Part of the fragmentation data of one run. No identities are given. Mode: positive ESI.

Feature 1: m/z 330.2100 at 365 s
M/Z = 82.9494, 105.0342, 127.1138, 149.0586, 185.0305, 201.0211, 209.1139, 283.1229, 312.1627, 323.1741
rel_int = 0.27, 0.33, 0.42, 1.00, 0.29, 0.29, 0.32, 0.27, 0.28, 0.28

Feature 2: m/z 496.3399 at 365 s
M/Z = 140.0640, 140.1158, 184.0731, 256.0506, 267.2757, 288.9222, 417.2586, 463.3391, 469.2500, 494.2621
rel_int = 0.45, 0.46, 1.00, 0.57, 0.67, 0.58, 0.57, 0.55, 0.56, 0.55

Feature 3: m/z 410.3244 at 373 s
M/Z = 132.1008, 226.9510, 261.1687, 262.1784, 280.1872, 287.1917, 311.1871, 331.2110, 395.2399, 410.3218
rel_int = 0.82, 0.24, 0.26, 0.29, 0.30, 0.25, 0.28, 0.35, 0.28, 1.00

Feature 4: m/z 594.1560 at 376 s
M/Z = 120.9835, 121.0250, 147.0758, 165.1578, 205.9152, 215.1708, 365.1297, 533.1192, 577.1381, 578.1341
rel_int = 0.43, 0.44, 0.43, 0.60, 0.42, 0.47, 1.00, 0.52, 0.47, 0.65

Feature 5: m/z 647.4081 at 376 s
M/Z = 97.0683, 107.0834, 119.0841, 137.0990, 229.0760, 307.0975, 365.1313, 406.3668, 425.3782, 647.4102
rel_int = 0.57, 0.51, 0.43, 0.55, 0.43, 0.45, 0.53, 0.40, 0.40, 1.00

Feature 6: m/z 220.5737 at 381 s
M/Z = 104.9994, 105.0317, 118.9780, 163.0741, 173.8216, 178.9991, 196.9605, 209.0620, 215.0145, 218.0642
rel_int = 0.50, 0.74, 0.48, 0.50, 0.57, 0.31, 0.32, 0.39, 0.51, 1.00

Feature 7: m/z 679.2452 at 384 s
M/Z = 185.1361, 279.8344, 334.1545, 365.1353, 367.1524, 371.1934, 385.1833, 419.1712, 677.0099, 677.4116
rel_int = 0.56, 0.62, 0.58, 1.00, 0.84, 0.61, 0.62, 0.79, 0.54, 0.68

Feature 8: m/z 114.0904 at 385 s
M/Z = 96.0817, 114.0912
rel_int = 0.15, 1.00

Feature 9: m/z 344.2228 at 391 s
M/Z = 105.0381, 135.0467, 139.1478, 157.0986, 163.0749, 175.1423, 324.3267, 326.2578, 327.2604, 342.3178
rel_int = 0.42, 0.53, 0.43, 0.59, 0.62, 0.39, 1.00, 0.49, 0.44, 0.43

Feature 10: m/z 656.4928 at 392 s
M/Z = 157.1252, 203.1856, 255.0874, 301.9148, 323.2665, 450.2740, 561.3976, 561.5082, 654.4044, 656.4928
rel_int = 0.63, 0.37, 0.32, 0.34, 0.32, 0.34, 0.62, 0.34, 0.34, 1.00

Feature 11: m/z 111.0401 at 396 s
M/Z = 87.0007, 88.0029, 88.0421, 97.0076, 99.0189, 106.0184
rel_int = 0.99, 0.77, 0.25, 1.00, 0.75, 0.93

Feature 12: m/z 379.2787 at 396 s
M/Z = 121.1037, 241.1115, 279.0933, 322.2490, 331.9257, 340.7053, 346.2314, 356.8499, 364.3049, 379.2797
rel_int = 0.26, 0.23, 0.22, 0.22, 0.23, 0.19, 0.23, 0.26, 0.23, 1.00

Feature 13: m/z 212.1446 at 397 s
M/Z = 80.9464, 131.0821, 135.1038, 136.0768, 169.0896, 170.0940, 189.0406, 194.9765, 199.9908, 212.1462
rel_int = 0.46, 0.37, 0.63, 0.43, 0.54, 0.89, 0.47, 0.38, 0.47, 1.00

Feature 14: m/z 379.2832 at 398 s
M/Z = 90.9780, 115.0708, 133.0835, 137.1317, 333.3085, 345.0859, 345.2780, 355.1959, 369.2963, 379.2824
rel_int = 0.48, 0.33, 0.36, 0.36, 0.33, 0.34, 0.36, 0.27, 0.31, 1.00

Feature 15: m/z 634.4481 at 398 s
M/Z = 131.0867, 164.1172, 209.1340, 247.2059, 290.9294, 454.3290, 569.1565, 616.8582, 631.8287, 634.4526
rel_int = 0.33, 0.34, 0.40, 0.33, 0.42, 0.35, 0.34, 0.35, 0.35, 1.00

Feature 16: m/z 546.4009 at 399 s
M/Z = 85.0995, 166.0967, 209.1138, 247.2307, 291.2360, 320.1932, 335.1873, 460.2887, 476.3472, 529.3623
rel_int = 0.43, 0.40, 0.40, 0.45, 1.00, 0.42, 0.41, 0.55, 0.41, 0.40

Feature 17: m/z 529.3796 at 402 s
M/Z = 127.1092, 133.0852, 177.1111, 221.1396, 230.1572, 243.1501, 411.3022, 510.3669, 520.8579, 521.8616
rel_int = 0.39, 1.00, 0.55, 0.65, 0.39, 0.47, 0.39, 0.42, 0.41, 0.39

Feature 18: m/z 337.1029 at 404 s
M/Z = 89.0597, 116.1115, 159.1158, 204.9918, 268.8636, 292.2019, 300.1076, 321.1862, 335.1979, 337.1074
rel_int = 0.39, 0.39, 0.23, 0.24, 0.24, 0.33, 0.25, 0.28, 0.36, 1.00

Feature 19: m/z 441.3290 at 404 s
M/Z = 133.0844, 155.0953, 199.1261, 243.1513, 340.2117, 351.2086, 432.8177, 433.3113, 433.8148, 435.2924
rel_int = 1.00, 0.36, 0.46, 0.34, 0.36, 0.46, 0.84, 0.42, 0.36, 0.48

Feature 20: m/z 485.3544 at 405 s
M/Z = 87.0415, 117.0886, 166.0889, 169.1982, 177.1185, 358.2707, 397.7015, 407.3472, 469.9001, 477.3302
rel_int = 0.65, 0.68, 0.74, 0.68, 0.71, 0.59, 0.59, 0.56, 0.61, 1.00

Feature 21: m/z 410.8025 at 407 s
M/Z = 89.0601, 133.0852, 155.1019, 177.1344, 186.1219, 188.1070, 208.1290, 265.2612, 301.1453, 318.1961
rel_int = 0.49, 1.00, 0.28, 0.31, 0.37, 0.30, 0.28, 0.33, 0.36, 0.48

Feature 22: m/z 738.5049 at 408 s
M/Z = 177.1079, 178.1120, 337.2212, 383.1873, 385.2184, 493.3872, 579.2116, 734.5497, 735.5673, 738.5038
rel_int = 0.10, 0.10, 0.09, 0.18, 0.10, 0.08, 0.11, 0.09, 0.11, 1.00

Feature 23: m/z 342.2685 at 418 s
M/Z = 163.0746, 219.0635, 240.0385, 265.2611, 290.8885, 325.2104, 340.2798, 340.6723, 340.7236, 342.2724
rel_int = 0.32, 0.23, 0.30, 0.38, 0.24, 0.34, 0.33, 0.24, 0.22, 1.00

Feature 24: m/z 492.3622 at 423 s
M/Z = 90.0682, 133.0840, 177.1149, 335.8356, 377.2193, 384.2343, 475.3587, 484.3433, 484.8585, 486.8170
rel_int = 0.45, 1.00, 0.68, 0.44, 0.54, 0.92, 0.45, 1.00, 0.58, 0.47

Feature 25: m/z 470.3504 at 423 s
M/Z = 133.0845, 177.1111, 243.1501, 271.2596, 370.7315, 451.3618, 461.8336, 461.8405, 462.3412, 462.8348
rel_int = 0.50, 1.00, 0.32, 0.35, 0.37, 0.41, 0.43, 0.54, 0.57, 0.54

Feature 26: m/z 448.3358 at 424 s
M/Z = 89.0602, 133.0827, 177.1100, 227.2534, 340.2076, 351.1981, 369.2950, 439.8250, 440.3222, 442.2948
rel_int = 1.00, 0.52, 0.70, 0.42, 0.47, 0.40, 0.48, 0.97, 0.65, 0.96

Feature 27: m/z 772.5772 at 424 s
M/Z = 99.0837, 157.1206, 183.2341, 301.1454, 510.0576, 666.0326, 713.4351, 730.0168, 757.5785, 772.5715
rel_int = 0.13, 0.29, 0.18, 0.14, 0.13, 0.12, 0.15, 0.14, 0.15, 1.00

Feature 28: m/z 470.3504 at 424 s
M/Z = 89.0588, 124.0817, 133.0881, 316.3102, 345.7509, 362.2343, 362.7283, 373.2094, 433.3073, 453.3888
rel_int = 1.00, 0.67, 0.63, 0.86, 0.59, 0.62, 0.59, 0.59, 0.59, 0.61

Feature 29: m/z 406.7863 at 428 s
M/Z = 82.9457, 89.0584, 133.0858, 155.1020, 205.0746, 297.6885, 307.1769, 307.6693, 352.8657, 395.7956
rel_int = 0.35, 1.00, 0.35, 0.34, 0.39, 0.41, 0.39, 0.36, 0.33, 0.36

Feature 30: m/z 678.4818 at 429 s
M/Z = 174.1600, 249.1570, 257.1589, 391.2427, 409.1087, 569.8873, 609.2294, 627.4344, 676.1986, 678.4832
rel_int = 0.05, 0.06, 0.06, 0.05, 0.05, 0.05, 0.06, 0.05, 0.05, 1.00

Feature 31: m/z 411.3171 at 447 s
M/Z = 82.9421, 89.0598, 174.9085, 188.1000, 200.1287, 221.1369, 286.2859, 307.1743, 392.3483, 402.8123
rel_int = 0.48, 0.46, 0.47, 0.47, 0.47, 0.47, 0.49, 1.00, 0.54, 0.61

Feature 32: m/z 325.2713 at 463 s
M/Z = 141.0916, 174.1547, 200.9535, 227.0557, 228.8986, 261.8951, 307.8156, 316.0839, 323.1668, 325.2679
rel_int = 0.11, 0.09, 0.11, 0.12, 0.13, 0.11, 0.09, 0.15, 0.14, 1.00

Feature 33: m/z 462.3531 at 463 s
M/Z = 89.0587, 133.0867, 166.0906, 177.1123, 221.1361, 340.2112, 351.1977, 453.8460, 454.3379, 454.8392
rel_int = 0.51, 1.00, 0.55, 0.41, 0.54, 0.82, 0.76, 0.80, 0.83, 0.49

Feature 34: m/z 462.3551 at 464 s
M/Z = 89.0599, 133.0860, 200.1286, 221.1353, 232.1338, 265.1917, 317.7223, 340.2133, 454.3331, 456.8134
rel_int = 1.00, 0.92, 0.58, 0.55, 0.60, 0.82, 0.55, 0.61, 0.65, 0.57

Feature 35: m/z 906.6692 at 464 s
M/Z = 112.1152, 117.0869, 133.0851, 156.1385, 175.1057, 223.1605, 343.1830, 415.1131, 662.7634, 906.6703
rel_int = 0.24, 0.18, 0.46, 0.18, 0.23, 0.18, 0.18, 0.17, 0.19, 1.00

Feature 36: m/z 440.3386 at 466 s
M/Z = 89.0561, 102.0667, 133.0853, 199.1275, 210.1251, 218.8608, 232.1312, 254.1489, 329.1889, 431.8192
rel_int = 1.00, 0.54, 0.78, 0.45, 0.53, 0.44, 0.45, 0.50, 0.72, 0.46

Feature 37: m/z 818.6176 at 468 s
M/Z = 133.0903, 177.1129, 194.1142, 299.2992, 357.1429, 394.8249, 539.6199, 757.5402, 801.5906, 818.6252
rel_int = 0.29, 0.19, 0.18, 0.16, 0.19, 0.20, 0.16, 0.19, 0.18, 1.00

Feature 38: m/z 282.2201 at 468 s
M/Z = 96.0915, 129.0869, 134.0990, 170.1070, 210.1298, 211.1367, 216.9357, 260.8872, 267.1651, 282.2234
rel_int = 0.11, 0.13, 0.11, 0.11, 0.13, 0.09, 0.10, 0.11, 0.16, 1.00

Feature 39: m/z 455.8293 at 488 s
M/Z = 81.0304, 115.1119, 116.1153, 117.0915, 173.1541, 175.1346, 185.1354, 214.1529, 231.1933, 233.1766
rel_int = 0.24, 1.00, 0.23, 0.96, 0.91, 0.31, 0.23, 0.24, 0.34, 0.46

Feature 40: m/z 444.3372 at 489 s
M/Z = 99.0862, 108.0834, 115.1126, 117.0910, 137.1042, 143.1058, 173.1544, 175.1324, 251.1848, 442.3333
rel_int = 0.11, 0.12, 0.52, 1.00, 0.13, 0.11, 0.32, 0.55, 0.12, 0.17

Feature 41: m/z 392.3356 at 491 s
M/Z = 89.0617, 92.0295, 110.9563, 116.0752, 133.0880, 173.1200, 184.8981, 242.9082, 350.2713, 375.3079
rel_int = 0.49, 0.43, 0.44, 0.53, 0.53, 0.44, 1.00, 0.53, 0.44, 0.58

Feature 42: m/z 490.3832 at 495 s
M/Z = 81.0325, 115.1118, 117.0897, 157.1186, 173.1507, 175.1327, 231.1947, 289.2319, 330.2302, 447.2927
rel_int = 0.50, 0.53, 1.00, 0.29, 0.79, 0.29, 0.51, 0.30, 0.30, 0.30

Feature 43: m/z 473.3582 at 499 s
M/Z = 101.0950, 115.0755, 115.1110, 117.0914, 173.1569, 174.1445, 175.1320, 176.1395, 233.1766, 291.2189
rel_int = 0.15, 0.10, 0.84, 1.00, 0.16, 0.10, 0.32, 0.15, 0.28, 0.16

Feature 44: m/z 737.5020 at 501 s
M/Z = 99.0863, 115.1101, 116.1117, 117.0906, 118.0958, 173.1541, 176.1373, 290.2214, 291.7303, 737.5005
rel_int = 0.50, 1.00, 0.54, 0.79, 0.58, 0.67, 0.49, 0.46, 0.47, 0.71

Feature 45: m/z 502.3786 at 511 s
M/Z = 101.0962, 108.0834, 115.1108, 117.0909, 173.1545, 175.1331, 231.1971, 233.1753, 291.2123, 465.3351
rel_int = 0.13, 0.14, 0.52, 1.00, 0.40, 0.58, 0.10, 0.29, 0.11, 0.12

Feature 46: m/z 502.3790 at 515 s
M/Z = 99.0798, 115.0749, 115.1119, 117.0909, 118.0936, 173.1532, 175.1332, 233.1749, 234.1805, 291.2159
rel_int = 0.15, 0.11, 0.69, 1.00, 0.21, 0.39, 0.49, 0.40, 0.09, 0.08

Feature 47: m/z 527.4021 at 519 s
M/Z = 89.0617, 133.0855, 177.1135, 377.7986, 518.8882, 519.3899, 521.3671, 524.3615, 524.8619, 525.3616
rel_int = 0.53, 0.46, 0.25, 0.26, 0.31, 0.21, 0.25, 0.83, 1.00, 0.30

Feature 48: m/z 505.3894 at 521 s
M/Z = 89.0579, 134.0921, 177.1139, 231.1899, 232.1824, 233.1679, 298.1686, 371.2278, 496.8726, 497.3779
rel_int = 0.60, 0.57, 0.77, 1.00, 0.61, 0.58, 0.59, 0.57, 0.87, 0.91

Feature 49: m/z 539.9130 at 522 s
M/Z = 115.1119, 117.0910, 173.1539, 174.1583, 175.1330, 185.1353, 214.1548, 231.1952, 233.1756, 347.2794
rel_int = 0.96, 0.67, 1.00, 0.16, 0.28, 0.18, 0.22, 0.35, 0.22, 0.17

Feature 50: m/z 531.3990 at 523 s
M/Z = 113.1342, 115.0735, 115.1110, 117.0908, 118.0938, 173.1534, 175.1349, 214.1543, 233.1766, 291.2210
rel_int = 0.13, 0.13, 0.59, 1.00, 0.16, 0.52, 0.49, 0.13, 0.32, 0.21

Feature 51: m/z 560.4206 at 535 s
M/Z = 115.0740, 115.1109, 117.0903, 118.0906, 173.1524, 175.1331, 231.1919, 233.1752, 557.4363, 558.4418
rel_int = 0.17, 0.65, 1.00, 0.16, 0.35, 0.22, 0.16, 0.44, 0.24, 0.25

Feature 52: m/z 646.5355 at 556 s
M/Z = 81.0314, 99.1175, 117.0891, 141.1635, 142.1674, 183.2125, 311.3295, 369.3721, 611.4250, 611.9291
rel_int = 0.68, 0.80, 0.86, 0.93, 0.76, 0.95, 1.00, 0.86, 0.97, 0.99

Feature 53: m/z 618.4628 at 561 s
M/Z = 101.0958, 115.0739, 115.1106, 117.0908, 173.1527, 174.1543, 175.1317, 176.1365, 231.1933, 233.1753
rel_int = 0.23, 0.32, 1.00, 1.00, 0.89, 0.13, 0.59, 0.16, 0.34, 0.29

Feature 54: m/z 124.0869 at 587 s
M/Z = 90.0116, 124.0874
rel_int = 0.02, 1.00

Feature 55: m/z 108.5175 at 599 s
M/Z = 87.0033, 90.9484, 95.0092, 95.0266, 96.0103, 98.0136, 99.0098, 100.0165, 101.0070, 105.0138
rel_int = 0.80, 0.24, 0.16, 0.19, 0.20, 1.00, 0.16, 0.24, 0.17, 0.16

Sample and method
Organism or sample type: Homo sapiens
MS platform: maXis
Study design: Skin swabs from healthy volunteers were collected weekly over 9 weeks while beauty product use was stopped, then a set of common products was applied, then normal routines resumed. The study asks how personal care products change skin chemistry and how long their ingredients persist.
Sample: material: skin swab, Armpit; method: C18 positive ESI, maXis Q-TOF; time: week 8; treatment: personal products resumed; clinical group: healthy
Dataset: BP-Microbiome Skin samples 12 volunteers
